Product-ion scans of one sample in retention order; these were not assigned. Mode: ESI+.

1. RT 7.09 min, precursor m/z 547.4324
288.2206 Th, 5; 289.2244 Th, 3; 319.2141 Th, 65; 320.2177 Th, 12; 347.2457 Th, 2; 544.5727 Th, 4;
545.4153 Th, 6; 545.4514 Th, 4; 547.4312 Th, 100

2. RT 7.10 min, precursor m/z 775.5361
91.0082 Th, 1; 105.0415 Th, 1; 121.0743 Th, 1; 185.0187 Th, 1; 223.0791 Th, 1; 239.2217 Th, 1;
261.2058 Th, 1; 299.0492 Th, 1; 313.2650 Th, 2; 314.2687 Th, 1; 336.2465 Th, 1; 355.0620 Th, 2;
356.0641 Th, 1; 359.0191 Th, 1; 371.0904 Th, 1; 429.0727 Th, 1; 475.3264 Th, 1; 497.3058 Th, 17;
498.3096 Th, 4; 499.3419 Th, 1; 519.2927 Th, 5; 520.2915 Th, 2; 549.4458 Th, 1; 567.2893 Th, 1;
568.3007 Th, 1; 653.6982 Th, 1; 654.6968 Th, 1; 772.4949 Th, 1; 772.5616 Th, 1; 772.6269 Th, 1;
772.6893 Th, 1; 772.7681 Th, 3; 773.5521 Th, 10; 773.6957 Th, 1; 773.7757 Th, 3; 775.5353 Th, 100

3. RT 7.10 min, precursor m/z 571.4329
131.0601 Th, 3; 173.1143 Th, 2; 228.2175 Th, 2; 315.1829 Th, 3; 317.1996 Th, 4; 319.2121 Th, 7;
343.2166 Th, 72; 344.2199 Th, 19; 345.2259 Th, 5; 429.3347 Th, 2; 568.4417 Th, 3; 568.5711 Th, 4;
569.4116 Th, 8; 569.5793 Th, 3; 571.4319 Th, 100

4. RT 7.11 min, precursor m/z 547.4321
288.2217 Th, 3; 319.2143 Th, 66; 320.2182 Th, 15; 321.2200 Th, 2; 544.5660 Th, 2; 545.4091 Th, 4;
545.4493 Th, 3; 547.4311 Th, 100

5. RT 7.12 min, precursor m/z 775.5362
147.0970 Th, 1; 149.0216 Th, 1; 159.0923 Th, 1; 177.1077 Th, 1; 203.0353 Th, 1; 211.0804 Th, 1;
239.2252 Th, 1; 284.9925 Th, 1; 299.0497 Th, 1; 313.2646 Th, 3; 314.2686 Th, 1; 335.2460 Th, 1;
355.0608 Th, 2; 356.0652 Th, 1; 359.0177 Th, 1; 475.3200 Th, 1; 497.3060 Th, 14; 498.3077 Th, 5;
499.3072 Th, 1; 519.2891 Th, 7; 520.2984 Th, 2; 521.2971 Th, 1; 566.2770 Th, 1; 567.2969 Th, 1;
568.2952 Th, 1; 653.6921 Th, 1; 771.6525 Th, 1; 772.4859 Th, 3; 772.5859 Th, 1; 772.7115 Th, 1;
772.7736 Th, 3; 773.5494 Th, 7; 773.6420 Th, 1; 773.7352 Th, 1; 773.7808 Th, 2; 775.5359 Th, 100

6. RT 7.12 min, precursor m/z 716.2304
73.0121 Th, 7; 91.0274 Th, 5; 149.0218 Th, 11; 167.0338 Th, 10; 223.0468 Th, 23; 225.0259 Th, 12;
237.0642 Th, 83; 238.0653 Th, 13; 239.0751 Th, 10; 266.9883 Th, 8; 281.0381 Th, 12; 284.9973 Th, 33;
286.9956 Th, 6; 297.0701 Th, 8; 299.0504 Th, 37; 300.0491 Th, 10; 301.0486 Th, 8; 341.0087 Th, 15;
355.0614 Th, 100; 356.0638 Th, 33; 357.0620 Th, 18; 359.0211 Th, 57; 360.0207 Th, 22; 361.0171 Th, 14;
371.0932 Th, 22; 372.0945 Th, 9; 373.0766 Th, 7; 429.0831 Th, 27; 430.0826 Th, 15; 431.0803 Th, 9;
497.2763 Th, 7; 712.6964 Th, 17; 713.4969 Th, 6; 713.5414 Th, 5; 713.6995 Th, 19; 714.7048 Th, 11

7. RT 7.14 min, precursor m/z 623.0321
269.9233 Th, 4; 289.9313 Th, 7; 291.9275 Th, 4; 311.9378 Th, 3; 331.9449 Th, 10; 333.9410 Th, 4;
351.9518 Th, 9; 353.9466 Th, 4; 373.9572 Th, 4; 393.9638 Th, 23; 395.9629 Th, 4; 413.9712 Th, 12;
415.9677 Th, 15; 455.9838 Th, 20; 457.9768 Th, 5; 475.9888 Th, 20; 477.9855 Th, 36; 478.9868 Th, 4;
540.0041 Th, 89; 541.0064 Th, 10; 558.0151 Th, 29; 619.4900 Th, 5; 620.4944 Th, 7; 623.0315 Th, 100

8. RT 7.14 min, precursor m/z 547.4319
191.0842 Th, 6; 288.2199 Th, 5; 319.2140 Th, 85; 320.2172 Th, 19; 545.4128 Th, 4; 545.4540 Th, 4;
547.4313 Th, 100

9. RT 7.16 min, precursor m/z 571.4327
105.0428 Th, 3; 109.0733 Th, 5; 119.0578 Th, 2; 123.0135 Th, 3; 123.0541 Th, 3; 123.0908 Th, 4;
133.0753 Th, 7; 147.0887 Th, 3; 150.0766 Th, 2; 153.0360 Th, 2; 161.1116 Th, 8; 163.0889 Th, 3;
171.0930 Th, 3; 173.0759 Th, 3; 175.1269 Th, 3; 193.1736 Th, 3; 205.1013 Th, 11; 228.2180 Th, 6;
267.1085 Th, 2; 271.1010 Th, 2; 315.1849 Th, 13; 316.1880 Th, 3; 319.2110 Th, 8; 334.2338 Th, 3;
341.1925 Th, 3; 343.2168 Th, 40; 344.2215 Th, 8; 345.2294 Th, 23; 347.2503 Th, 3; 500.5151 Th, 3;
568.4406 Th, 6; 568.5864 Th, 8; 569.3013 Th, 5; 569.4366 Th, 15; 569.5708 Th, 5; 571.4326 Th, 100

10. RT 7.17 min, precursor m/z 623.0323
269.9227 Th, 4; 287.9366 Th, 4; 289.9316 Th, 6; 290.9155 Th, 4; 291.9270 Th, 4; 331.9455 Th, 10;
333.9406 Th, 3; 351.9516 Th, 8; 353.9458 Th, 4; 373.9570 Th, 4; 393.9645 Th, 18; 413.9710 Th, 12;
415.9651 Th, 12; 455.9835 Th, 16; 457.9793 Th, 6; 475.9901 Th, 18; 477.9850 Th, 32; 478.9832 Th, 4;
540.0043 Th, 85; 541.0084 Th, 9; 558.0143 Th, 27; 619.4885 Th, 4; 620.4941 Th, 6; 623.0311 Th, 100

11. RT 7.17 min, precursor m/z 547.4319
191.0851 Th, 38; 192.0890 Th, 4; 267.1084 Th, 2; 288.2204 Th, 4; 319.2144 Th, 76; 320.2169 Th, 16;
321.2209 Th, 2; 545.4135 Th, 8; 547.4310 Th, 100

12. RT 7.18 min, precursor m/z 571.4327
95.0569 Th, 2; 105.0397 Th, 2; 109.0723 Th, 3; 111.0543 Th, 2; 133.0763 Th, 4; 137.0328 Th, 2;
159.0954 Th, 2; 161.0744 Th, 2; 161.1125 Th, 4; 162.1186 Th, 2; 193.0674 Th, 2; 193.1046 Th, 3;
205.0991 Th, 6; 228.2156 Th, 4; 247.1164 Th, 2; 274.1376 Th, 2; 295.1382 Th, 2; 315.1822 Th, 8;
316.1886 Th, 2; 317.1573 Th, 2; 319.2132 Th, 4; 343.1681 Th, 2; 343.2146 Th, 38; 344.2183 Th, 9;
345.2309 Th, 16; 346.2296 Th, 2; 347.2477 Th, 2; 531.4003 Th, 2; 539.4022 Th, 2; 568.4394 Th, 2;
568.5793 Th, 7; 569.2873 Th, 2; 569.4081 Th, 8; 569.4797 Th, 6; 569.5818 Th, 2; 571.4325 Th, 100

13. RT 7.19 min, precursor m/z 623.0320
287.9357 Th, 4; 289.9310 Th, 7; 331.9443 Th, 9; 351.9519 Th, 7; 353.9463 Th, 4; 373.9567 Th, 4;
393.9640 Th, 18; 413.9727 Th, 13; 415.9665 Th, 12; 455.9834 Th, 17; 457.9803 Th, 5; 475.9899 Th, 20;
477.9859 Th, 33; 478.9835 Th, 4; 540.0043 Th, 85; 541.0063 Th, 9; 558.0159 Th, 26; 619.4897 Th, 5;
620.4949 Th, 8; 623.0319 Th, 100

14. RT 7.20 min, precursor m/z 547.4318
191.0853 Th, 100; 192.0889 Th, 9; 267.1079 Th, 4; 319.2142 Th, 35; 320.2160 Th, 7; 545.4162 Th, 16;
547.4300 Th, 48

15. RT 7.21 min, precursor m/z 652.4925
98.0301 Th, 7; 105.0411 Th, 3; 116.0437 Th, 20; 123.0146 Th, 4; 123.0898 Th, 4; 137.0343 Th, 4;
177.0691 Th, 7; 207.0805 Th, 9; 233.1375 Th, 4; 238.2103 Th, 3; 255.2148 Th, 3; 268.2486 Th, 4;
269.2346 Th, 3; 275.1483 Th, 22; 276.1562 Th, 3; 283.2540 Th, 5; 301.2031 Th, 5; 311.2823 Th, 7;
313.1653 Th, 5; 342.2067 Th, 4; 374.2589 Th, 100; 375.2603 Th, 15; 376.2667 Th, 4; 377.1845 Th, 3;
396.2511 Th, 4; 623.4815 Th, 3; 649.3438 Th, 3; 649.4816 Th, 58; 649.5963 Th, 7; 649.6292 Th, 7;
650.2176 Th, 3; 650.4756 Th, 23; 650.5720 Th, 8; 650.6364 Th, 7; 652.4901 Th, 19

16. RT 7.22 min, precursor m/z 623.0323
269.9241 Th, 5; 287.9359 Th, 5; 289.9312 Th, 9; 291.9275 Th, 4; 329.9479 Th, 4; 331.9431 Th, 11;
351.9517 Th, 8; 353.9479 Th, 4; 373.9566 Th, 4; 393.9643 Th, 20; 395.9602 Th, 5; 413.9714 Th, 12;
415.9673 Th, 13; 455.9830 Th, 19; 457.9811 Th, 5; 475.9899 Th, 22; 477.9859 Th, 38; 540.0047 Th, 89;
541.0078 Th, 11; 558.0155 Th, 29; 559.0179 Th, 4; 620.4929 Th, 4; 623.0322 Th, 100

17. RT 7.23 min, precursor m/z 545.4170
191.0852 Th, 100; 192.0887 Th, 11; 223.1141 Th, 4; 267.1068 Th, 4; 319.2140 Th, 17; 542.5634 Th, 11;
543.5692 Th, 6; 545.4161 Th, 14

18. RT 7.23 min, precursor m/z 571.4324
131.0598 Th, 2; 147.0926 Th, 2; 161.1118 Th, 3; 245.1389 Th, 2; 274.1421 Th, 5; 315.1887 Th, 4;
317.1981 Th, 2; 319.2131 Th, 2; 343.2151 Th, 51; 344.2175 Th, 12; 345.2303 Th, 21; 346.2363 Th, 4;
473.3559 Th, 3; 568.5883 Th, 2; 569.4401 Th, 3; 569.4897 Th, 4; 571.4332 Th, 100

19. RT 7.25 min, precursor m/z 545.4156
191.0852 Th, 100; 192.0887 Th, 11; 267.1071 Th, 5; 319.2141 Th, 6; 542.5644 Th, 6; 545.4147 Th, 14

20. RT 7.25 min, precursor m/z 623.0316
289.9323 Th, 6; 291.9271 Th, 5; 329.9482 Th, 4; 331.9430 Th, 12; 351.9516 Th, 6; 353.9470 Th, 4;
373.9573 Th, 4; 393.9637 Th, 19; 395.9593 Th, 4; 413.9708 Th, 13; 415.9658 Th, 14; 455.9831 Th, 17;
457.9783 Th, 6; 475.9901 Th, 21; 477.9861 Th, 36; 478.9819 Th, 4; 540.0043 Th, 85; 541.0063 Th, 11;
558.0153 Th, 30; 623.0316 Th, 100

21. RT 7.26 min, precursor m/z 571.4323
161.1098 Th, 4; 274.1390 Th, 6; 315.1864 Th, 5; 343.2152 Th, 61; 344.2187 Th, 14; 345.2306 Th, 27;
346.2356 Th, 6; 473.3586 Th, 6; 568.5786 Th, 3; 569.4851 Th, 4; 571.4315 Th, 100

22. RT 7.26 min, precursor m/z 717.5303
104.0326 Th, 1; 123.0526 Th, 1; 164.0986 Th, 1; 165.0668 Th, 1; 168.0515 Th, 1; 237.0661 Th, 1;
255.2222 Th, 1; 283.1115 Th, 1; 285.2309 Th, 1; 359.0163 Th, 1; 394.3448 Th, 1; 445.2986 Th, 1;
446.3066 Th, 1; 515.4190 Th, 1; 629.5457 Th, 1; 669.4194 Th, 1; 697.5057 Th, 1; 713.7028 Th, 1;
714.4600 Th, 1; 714.5198 Th, 1; 714.5732 Th, 1; 714.7054 Th, 4; 715.5281 Th, 4; 715.7195 Th, 3;
717.5298 Th, 100

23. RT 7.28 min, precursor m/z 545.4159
191.0854 Th, 100; 192.0885 Th, 12; 267.1069 Th, 4; 319.2143 Th, 6; 542.5645 Th, 6; 543.5655 Th, 4;
545.4138 Th, 14

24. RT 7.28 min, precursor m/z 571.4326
133.0775 Th, 2; 161.1102 Th, 3; 274.1425 Th, 5; 315.1881 Th, 4; 317.1987 Th, 2; 343.2162 Th, 51;
344.2174 Th, 16; 345.2313 Th, 33; 346.2351 Th, 5; 473.3563 Th, 6; 474.3616 Th, 2; 568.5804 Th, 2;
569.4529 Th, 2; 569.4904 Th, 3; 571.4324 Th, 100

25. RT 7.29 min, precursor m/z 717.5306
104.0329 Th, 1; 105.0412 Th, 1; 121.0749 Th, 1; 191.0904 Th, 1; 233.1415 Th, 1; 255.2148 Th, 1;
256.2208 Th, 1; 279.1455 Th, 1; 295.1078 Th, 1; 307.2009 Th, 1; 341.1982 Th, 1; 375.2358 Th, 1;
445.3012 Th, 2; 447.3089 Th, 1; 461.2951 Th, 1; 462.2987 Th, 1; 629.5465 Th, 1; 704.5934 Th, 1;
713.7106 Th, 1; 714.4625 Th, 1; 714.5673 Th, 2; 714.6243 Th, 2; 714.7106 Th, 5; 715.5142 Th, 6;
715.6589 Th, 1; 715.7147 Th, 2; 717.5302 Th, 100

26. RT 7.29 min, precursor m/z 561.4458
281.1618 Th, 2; 331.2161 Th, 5; 333.2309 Th, 60; 334.2354 Th, 14; 335.2356 Th, 3; 558.4424 Th, 3;
558.5925 Th, 5; 559.3865 Th, 3; 559.4346 Th, 9; 559.5969 Th, 2; 561.4470 Th, 100

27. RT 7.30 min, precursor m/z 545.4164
191.0854 Th, 100; 192.0890 Th, 12; 267.1077 Th, 4; 542.5648 Th, 6; 543.5668 Th, 3; 545.4160 Th, 13

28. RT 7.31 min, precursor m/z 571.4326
161.1101 Th, 2; 274.1397 Th, 6; 275.1444 Th, 2; 315.1842 Th, 5; 317.1995 Th, 4; 343.2162 Th, 56;
344.2176 Th, 11; 345.2302 Th, 27; 346.2362 Th, 4; 473.3531 Th, 5; 474.3589 Th, 3; 568.5762 Th, 3;
569.4842 Th, 2; 571.4321 Th, 100

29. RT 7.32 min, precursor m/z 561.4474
305.2000 Th, 3; 330.2369 Th, 2; 331.2159 Th, 6; 333.2302 Th, 57; 334.2328 Th, 12; 558.5847 Th, 5;
559.4299 Th, 15; 559.5909 Th, 3; 561.4476 Th, 100

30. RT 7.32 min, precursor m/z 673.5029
97.0726 Th, 1; 105.0407 Th, 1; 109.0742 Th, 1; 119.0584 Th, 1; 135.0524 Th, 1; 137.1078 Th, 1;
177.0678 Th, 1; 195.0803 Th, 1; 197.0529 Th, 1; 219.0747 Th, 1; 245.1862 Th, 1; 284.2553 Th, 1;
293.1991 Th, 1; 311.2843 Th, 1; 312.2897 Th, 1; 313.2839 Th, 1; 374.2599 Th, 1; 397.1774 Th, 1;
431.2822 Th, 2; 547.3517 Th, 1; 585.5544 Th, 1; 586.5613 Th, 1; 587.4079 Th, 1; 613.5142 Th, 1;
670.3320 Th, 1; 670.4140 Th, 1; 670.4546 Th, 1; 670.5112 Th, 2; 670.5915 Th, 2; 670.6438 Th, 7;
671.3748 Th, 1; 671.5178 Th, 4; 671.5537 Th, 4; 671.6536 Th, 7; 673.5026 Th, 100

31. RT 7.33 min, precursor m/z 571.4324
123.0160 Th, 2; 135.0903 Th, 2; 147.0930 Th, 2; 153.0317 Th, 2; 161.1119 Th, 3; 162.1171 Th, 2;
193.0643 Th, 2; 228.2155 Th, 2; 274.1396 Th, 6; 295.1403 Th, 3; 315.1839 Th, 5; 317.1983 Th, 5;
343.2153 Th, 57; 344.2174 Th, 12; 345.2314 Th, 37; 346.2346 Th, 5; 473.3571 Th, 7; 474.3579 Th, 5;
568.4618 Th, 3; 568.5795 Th, 6; 569.3016 Th, 3; 569.4826 Th, 6; 569.5734 Th, 2; 571.4327 Th, 100

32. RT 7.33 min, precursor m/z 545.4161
191.0857 Th, 100; 192.0895 Th, 10; 267.1060 Th, 4; 542.5622 Th, 30; 543.4298 Th, 3; 543.4759 Th, 4;
543.5692 Th, 20; 545.4163 Th, 15

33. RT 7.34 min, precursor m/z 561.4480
305.1972 Th, 4; 331.2124 Th, 2; 333.2303 Th, 52; 334.2334 Th, 11; 335.2428 Th, 2; 558.5951 Th, 5;
559.4349 Th, 9; 559.5971 Th, 2; 561.4473 Th, 100

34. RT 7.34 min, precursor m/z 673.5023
165.1101 Th, 1; 205.1065 Th, 1; 211.0772 Th, 1; 233.1366 Th, 1; 256.2224 Th, 1; 269.2312 Th, 1;
312.2883 Th, 1; 342.2100 Th, 1; 369.1773 Th, 1; 374.2588 Th, 1; 395.2014 Th, 1; 431.2826 Th, 2;
432.2883 Th, 1; 445.2957 Th, 1; 459.3053 Th, 1; 547.3550 Th, 1; 585.5640 Th, 1; 586.5638 Th, 1;
609.4738 Th, 1; 613.5554 Th, 1; 640.4283 Th, 1; 652.5561 Th, 1; 670.4410 Th, 1; 670.4990 Th, 2;
670.5861 Th, 2; 670.6517 Th, 8; 671.5105 Th, 5; 671.6579 Th, 5; 673.5032 Th, 100

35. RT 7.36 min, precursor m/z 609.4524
255.2195 Th, 3; 291.2214 Th, 5; 340.1950 Th, 16; 341.2030 Th, 100; 342.2051 Th, 19; 343.2034 Th, 5;
606.5888 Th, 9; 607.4688 Th, 4; 607.5737 Th, 5; 609.4517 Th, 81

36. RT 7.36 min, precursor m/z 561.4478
281.1632 Th, 2; 305.1976 Th, 7; 306.2001 Th, 2; 331.2153 Th, 3; 333.2310 Th, 48; 334.2339 Th, 7;
335.2386 Th, 2; 558.4554 Th, 3; 558.5822 Th, 6; 559.4344 Th, 9; 559.5563 Th, 2; 559.5980 Th, 2;
561.4473 Th, 100

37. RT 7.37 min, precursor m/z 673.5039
109.0357 Th, 1; 109.0714 Th, 1; 149.0393 Th, 1; 161.1128 Th, 1; 167.0480 Th, 1; 191.0473 Th, 1;
196.0853 Th, 1; 207.0789 Th, 1; 209.0642 Th, 1; 237.0936 Th, 1; 269.2368 Th, 1; 270.2422 Th, 1;
284.2572 Th, 1; 309.1529 Th, 1; 311.2839 Th, 2; 312.2885 Th, 1; 321.2334 Th, 1; 343.2049 Th, 1;
355.1645 Th, 1; 374.2556 Th, 1; 377.2611 Th, 1; 431.2824 Th, 2; 445.2972 Th, 1; 447.3246 Th, 1;
535.4341 Th, 1; 547.3597 Th, 1; 585.5610 Th, 2; 629.3705 Th, 2; 639.4293 Th, 1; 670.4077 Th, 1;
670.5779 Th, 4; 670.6497 Th, 9; 671.4097 Th, 1; 671.4805 Th, 4; 671.6525 Th, 5; 673.5034 Th, 100

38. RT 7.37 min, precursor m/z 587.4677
90.9913 Th, 3; 149.0398 Th, 19; 150.0439 Th, 3; 167.0524 Th, 65; 168.0546 Th, 7; 193.1757 Th, 4;
269.2344 Th, 100; 270.2384 Th, 18; 279.1446 Th, 6; 377.2641 Th, 7; 584.6090 Th, 18; 585.4481 Th, 17;
585.6151 Th, 10; 587.4649 Th, 13

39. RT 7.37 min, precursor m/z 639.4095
95.0562 Th, 1; 105.0409 Th, 1; 120.9530 Th, 1; 160.9877 Th, 6; 162.9819 Th, 1; 167.0504 Th, 1;
201.1381 Th, 1; 237.0947 Th, 1; 251.1842 Th, 2; 255.2175 Th, 2; 283.2521 Th, 6; 311.2852 Th, 2;
323.1898 Th, 1; 355.0593 Th, 1; 359.2120 Th, 2; 363.2279 Th, 1; 371.1599 Th, 2; 374.2631 Th, 1;
383.2489 Th, 1; 389.2112 Th, 1; 390.2147 Th, 1; 391.2031 Th, 1; 411.1945 Th, 8; 412.1999 Th, 2;
413.1990 Th, 1; 552.2303 Th, 1; 636.4741 Th, 3; 636.5628 Th, 2; 636.6318 Th, 3; 637.3109 Th, 1;
637.4177 Th, 1; 637.4608 Th, 2; 637.5172 Th, 2; 637.5774 Th, 1; 637.6316 Th, 1; 639.4094 Th, 100

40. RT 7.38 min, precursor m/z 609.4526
269.2376 Th, 3; 291.2184 Th, 9; 340.1939 Th, 16; 341.2032 Th, 100; 342.2047 Th, 22; 343.2024 Th, 5;
606.5947 Th, 8; 607.4695 Th, 3; 607.5891 Th, 5; 609.4528 Th, 75

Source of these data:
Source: Lyngbya semiplena
MS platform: impact HD
Extract: dichloromethane-methanol (2:1)
Setting: Panama
Material: cyanobacterial biomass
Data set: Moorena bouillonii extracts
Accession: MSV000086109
